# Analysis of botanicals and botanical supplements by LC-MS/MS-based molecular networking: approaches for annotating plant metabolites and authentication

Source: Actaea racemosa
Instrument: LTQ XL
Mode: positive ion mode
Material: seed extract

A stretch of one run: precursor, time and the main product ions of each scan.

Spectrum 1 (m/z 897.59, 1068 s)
[595.64,333]
[627.59,1307]
[635.50,984]
[649.61,381]
[667.56,827]
[669.64,2707]
[677.60,783]
[685.68,4130]
[707.49,996]
[709.69,1055]
[727.64,9999]
[745.78,455]
[749.57,980]
[767.57,1518]
[809.46,677]
[811.59,900]
[853.49,7270]
[874.92,367]
[875.58,326]

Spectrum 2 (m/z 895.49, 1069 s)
[625.53,1052]
[633.41,745]
[665.57,744]
[667.56,3552]
[675.41,1450]
[683.68,2873]
[689.39,462]
[705.51,594]
[707.62,1543]
[725.61,8378]
[747.46,1510]
[749.51,859]
[765.46,2024]
[807.51,1244]
[809.66,776]
[851.47,9999]
[873.39,890]

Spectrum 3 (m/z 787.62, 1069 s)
[491.58,327]
[509.50,505]
[551.62,915]
[569.53,3208]
[625.56,355]
[665.72,310]
[669.55,408]
[683.72,2942]
[701.70,318]
[725.68,837]
[727.63,3667]
[743.55,9999]
[769.59,2370]

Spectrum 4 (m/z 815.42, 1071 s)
[309.36,540]
[363.55,467]
[379.27,939]
[395.56,483]
[397.48,912]
[415.54,1457]
[433.52,5517]
[451.55,6635]
[493.63,1741]
[511.59,800]
[607.51,406]
[633.60,382]
[667.62,660]
[683.35,387]
[693.50,1683]
[701.65,1678]
[711.46,4992]
[719.40,375]
[727.59,3488]
[729.59,616]
[737.59,5234]
[753.75,590]
[755.61,9999]
[756.54,456]
[771.12,1783]
[771.73,8959]
[796.90,921]
[797.58,3374]

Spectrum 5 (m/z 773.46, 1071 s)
[287.37,302]
[305.19,467]
[381.60,332]
[393.23,402]
[397.48,500]
[415.44,346]
[433.52,2658]
[451.52,4599]
[469.54,791]
[555.58,1127]
[651.75,369]
[669.56,1514]
[685.75,1616]
[687.74,933]
[711.46,1122]
[713.78,629]
[729.62,9999]
[737.51,1004]
[741.67,3415]
[755.63,5102]

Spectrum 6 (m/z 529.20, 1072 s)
[227.19,674]
[255.24,604]
[267.18,345]
[285.34,409]
[291.29,322]
[293.19,417]
[347.38,308]
[361.32,382]
[375.44,346]
[377.29,307]
[379.47,740]
[393.35,770]
[397.45,1504]
[403.24,450]
[405.59,327]
[415.46,1623]
[429.33,437]
[433.47,5248]
[445.47,330]
[450.44,496]
[451.47,6220]
[468.57,991]
[469.55,2225]
[475.38,502]
[487.57,1042]
[493.49,2939]
[510.82,3352]
[511.47,9999]

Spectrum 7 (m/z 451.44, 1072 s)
[237.14,352]
[239.28,317]
[277.17,417]
[291.25,370]
[293.30,332]
[307.34,417]
[309.23,420]
[321.35,376]
[335.27,879]
[337.38,301]
[349.42,355]
[353.45,399]
[359.42,364]
[361.41,397]
[363.37,590]
[377.44,1004]
[379.39,699]
[381.39,972]
[387.51,394]
[393.35,357]
[395.39,347]
[405.41,897]
[409.42,345]
[415.53,1649]
[423.49,906]
[433.46,9999]

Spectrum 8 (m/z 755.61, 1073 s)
[415.48,508]
[433.50,2934]
[451.64,1133]
[651.56,345]
[667.60,3183]
[711.61,9999]
[737.67,770]

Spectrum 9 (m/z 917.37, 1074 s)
[567.61,800]
[623.82,1327]
[645.53,534]
[663.59,494]
[705.51,4428]
[729.43,1081]
[749.58,1141]
[771.39,649]
[773.61,1091]
[787.36,2455]
[791.48,503]
[792.21,521]
[813.76,2710]
[829.55,1732]
[831.46,9999]
[832.07,882]
[839.84,859]
[852.47,634]
[854.56,818]
[857.75,4609]
[859.60,470]
[870.23,2203]
[871.53,1745]
[872.64,3510]
[873.72,6816]
[895.41,1565]
[898.88,3181]
[899.85,678]

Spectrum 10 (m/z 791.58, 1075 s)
[379.61,348]
[433.61,569]
[451.58,306]
[469.34,323]
[573.62,797]
[669.58,359]
[685.60,365]
[687.65,1532]
[701.44,430]
[705.57,631]
[729.69,1335]
[731.62,1067]
[747.61,9999]
[755.66,456]
[773.64,3698]

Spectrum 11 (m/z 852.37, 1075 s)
[316.88,959]
[470.41,870]
[569.36,1373]
[640.81,790]
[664.67,937]
[674.90,765]
[682.61,1473]
[703.63,1044]
[722.60,2805]
[724.79,706]
[734.60,710]
[736.74,1600]
[743.61,1351]
[744.72,745]
[764.46,4250]
[765.57,909]
[766.68,1043]
[773.50,2707]
[774.56,947]
[778.40,1043]
[787.78,2773]
[796.20,1575]
[808.38,4526]
[813.45,1052]
[829.63,9999]
[830.58,6728]
[831.66,3547]
[834.30,2158]

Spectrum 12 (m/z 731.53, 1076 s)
[333.37,345]
[399.46,574]
[417.49,2024]
[435.62,3488]
[453.56,1384]
[477.39,1423]
[495.12,985]
[495.72,748]
[513.53,1341]
[627.70,1467]
[635.53,447]
[645.68,460]
[653.62,998]
[669.60,1693]
[671.50,9999]
[687.11,328]
[687.73,5444]
[713.68,5156]
